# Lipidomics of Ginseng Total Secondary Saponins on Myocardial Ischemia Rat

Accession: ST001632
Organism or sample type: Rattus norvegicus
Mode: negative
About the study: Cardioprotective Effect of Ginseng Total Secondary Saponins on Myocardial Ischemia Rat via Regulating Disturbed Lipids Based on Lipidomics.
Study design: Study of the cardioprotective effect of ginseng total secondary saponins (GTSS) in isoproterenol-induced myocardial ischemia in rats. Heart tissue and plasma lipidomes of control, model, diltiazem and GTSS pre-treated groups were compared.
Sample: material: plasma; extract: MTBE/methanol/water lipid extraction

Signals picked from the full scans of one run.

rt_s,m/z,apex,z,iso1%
742,802.310,5.2e3,2,79
742,803.706,5.2e3,-,-
742,802.284,5.0e3,2,100
742,803.700,4.3e3,-,-
742,802.107,4.2e3,3,220
742,802.072,3.8e3,3,208
742,803.771,3.7e3,-,-
742,802.859,3.7e3,-,-
742,803.942,3.3e3,-,-
742,803.801,3.3e3,-,-
742,803.415,3.1e3,3,130
742,801.887,2.8e3,-,-
742,801.626,2.7e3,3,93
742,803.924,2.7e3,-,-
742,802.886,2.4e3,-,-
742,801.906,2.2e3,3,190
743,804.734,2.5e3,-,-
745,794.528,5.2e3,1,52
745,829.549,4.9e3,-,-
745,825.612,3.9e3,-,-
745,802.113,2.8e3,-,-
745,842.545,2.1e3,-,-
746,761.583,7.2e3,-,-
746,820.541,4.0e3,-,-
747,765.528,4.6e3,-,-
748,741.496,4.1e3,-,-
749,888.518,2.8e3,-,-
750,880.566,6.8e3,-,-
750,871.561,4.7e3,-,-
750,406.290,3.4e3,-,-
750,878.923,3.2e3,-,-
750,830.561,2.6e3,-,-
750,879.461,2.5e3,1,88
750,879.014,2.1e3,-,-
750,878.873,2.0e3,2,127
750,878.246,1.6e3,-,-
751,917.603,4.4e3,-,-
751,878.809,3.2e3,-,-
751,878.855,2.9e3,2,85
751,878.166,2.5e3,3,208
751,878.986,2.5e3,2,148
751,878.291,2.1e3,2,165
751,879.253,1.9e3,-,-
751,879.084,1.6e3,-,-
752,600.390,7.9e3,-,-
752,884.564,7.7e3,-,-
752,906.584,5.8e3,-,-
752,879.449,3.8e3,-,-
752,509.298,3.0e3,-,-
752,879.042,2.1e3,3,123
752,879.005,1.8e3,-,-
753,408.288,5.3e3,-,-
753,875.565,5.0e3,-,-
753,419.298,4.5e3,-,-
754,803.197,6.0e3,-,-
754,602.387,2.7e3,-,-
756,822.574,3.6e3,-,-
757,892.608,6.1e3,-,-
758,854.823,7.6e3,-,-
758,855.477,7.4e3,1,43
758,854.832,7.2e3,-,-
758,854.912,7.0e3,2,70
758,854.965,6.7e3,2,108
758,855.432,6.6e3,-,-
758,854.948,6.1e3,2,121
758,855.441,5.9e3,-,-
758,854.876,5.9e3,2,93
758,854.286,5.9e3,2,158
758,855.407,5.9e3,3,92
758,854.330,5.4e3,2,118
758,854.930,5.3e3,3,86
758,854.304,5.1e3,2,144
758,698.513,4.5e3,-,-
758,854.921,4.5e3,3,92
758,855.248,4.4e3,2,114
758,855.177,4.4e3,3,243
758,855.212,4.4e3,2,121
758,854.245,4.1e3,-,-
758,854.995,4.1e3,-,-
758,855.018,4.0e3,-,-
758,853.999,3.7e3,3,148
758,855.151,3.7e3,3,220
758,854.093,3.7e3,3,230
758,854.230,3.4e3,-,-
759,854.805,7.5e3,-,-
759,854.886,5.8e3,3,88
759,854.956,5.0e3,2,147
759,854.987,4.7e3,3,79
759,854.277,4.3e3,-,-
759,854.212,3.6e3,-,-
759,854.069,2.8e3,-,-
761,724.529,6.2e3,-,-
762,830.802,7.8e3,1,57
762,831.517,7.6e3,-,-
762,831.700,7.4e3,1,33
762,830.794,6.4e3,1,69
762,830.879,5.3e3,2,69
762,830.215,5.1e3,-,-
762,830.312,5.0e3,2,119
762,830.280,5.0e3,2,142
762,830.322,4.9e3,2,120
762,830.887,4.9e3,2,94
762,830.896,4.8e3,2,78
762,831.726,4.7e3,-,-
762,831.375,3.6e3,3,141
762,830.080,3.6e3,3,233
762,829.959,3.3e3,-,-
762,831.781,3.2e3,-,-
763,830.329,5.6e3,2,113
763,830.911,5.3e3,2,58
763,829.509,4.1e3,-,-
763,830.075,3.8e3,3,227
763,830.022,3.3e3,3,167
763,829.906,3.0e3,3,118
763,829.676,2.5e3,2,156
764,830.811,6.5e3,1,68
764,874.618,4.9e3,-,-
764,830.922,4.5e3,2,68
764,830.904,3.9e3,2,97
764,830.126,3.6e3,1,71
765,831.499,7.1e3,-,-
765,914.554,7.0e3,-,-
765,830.829,6.1e3,-,-
765,830.862,5.7e3,-,-
765,830.846,5.6e3,-,-
765,830.255,5.4e3,2,126
765,831.434,4.8e3,3,89
765,831.743,4.8e3,-,-
765,830.296,4.7e3,-,-
765,830.230,4.5e3,-,-
765,830.182,4.4e3,-,-
765,788.545,4.3e3,-,-
765,830.946,4.2e3,2,101
765,831.004,3.9e3,-,-
765,830.978,3.5e3,-,-
765,831.028,3.4e3,-,-
765,829.864,3.3e3,3,97
765,831.020,3.2e3,-,-
765,830.962,2.8e3,2,151
765,856.824,2.3e3,-,-
767,915.574,4.3e3,-,-
767,856.395,1.4e3,3,156
768,796.587,6.1e3,-,-
768,428.310,4.7e3,-,-
768,802.541,3.3e3,-,-
768,857.579,2.5e3,-,-
769,873.671,6.6e3,-,-
769,888.551,3.7e3,-,-
769,906.584,3.3e3,-,-
769,886.579,2.6e3,-,-
769,856.448,1.4e3,-,-
770,815.629,7.0e3,-,-
770,848.571,4.6e3,1,52
770,420.306,3.7e3,-,-
770,856.654,3.3e3,-,-
770,856.676,2.9e3,-,-
770,856.425,2.2e3,-,-
771,908.601,6.1e3,-,-
771,871.551,2.6e3,-,-
772,861.599,7.7e3,1,43
772,879.596,7.2e3,-,-
772,852.578,4.7e3,-,-
772,791.490,2.5e3,-,-
773,627.409,4.7e3,-,-
773,844.545,4.3e3,-,-
773,854.632,3.3e3,-,-
773,867.661,2.5e3,-,-
773,844.694,1.5e3,-,-
774,864.551,6.3e3,-,-
775,870.668,4.1e3,-,-
776,794.571,5.8e3,-,-
777,916.570,6.1e3,-,-
777,702.546,4.2e3,-,-
777,899.637,3.6e3,-,-
777,890.566,3.5e3,-,-
777,830.570,3.0e3,-,-
777,832.338,1.8e3,2,122
778,842.629,6.5e3,-,-
778,832.306,2.7e3,2,89
778,831.575,2.7e3,-,-
778,832.270,2.4e3,2,129
778,832.047,2.0e3,-,-
778,832.326,1.8e3,-,-
779,769.623,7.0e3,-,-
779,855.445,2.8e3,3,140
779,855.211,2.4e3,3,245
779,856.298,2.3e3,-,-
779,855.370,2.1e3,2,135
779,856.439,2.0e3,3,137
779,832.286,1.8e3,-,-
780,830.627,5.8e3,-,-
780,856.713,5.8e3,-,-
780,991.636,4.4e3,-,-
780,829.680,3.6e3,-,-
780,899.687,3.5e3,-,-
780,829.718,3.2e3,-,-
780,855.433,3.0e3,3,176
780,855.976,3.0e3,-,-
780,855.404,2.3e3,-,-
780,855.893,2.3e3,-,-
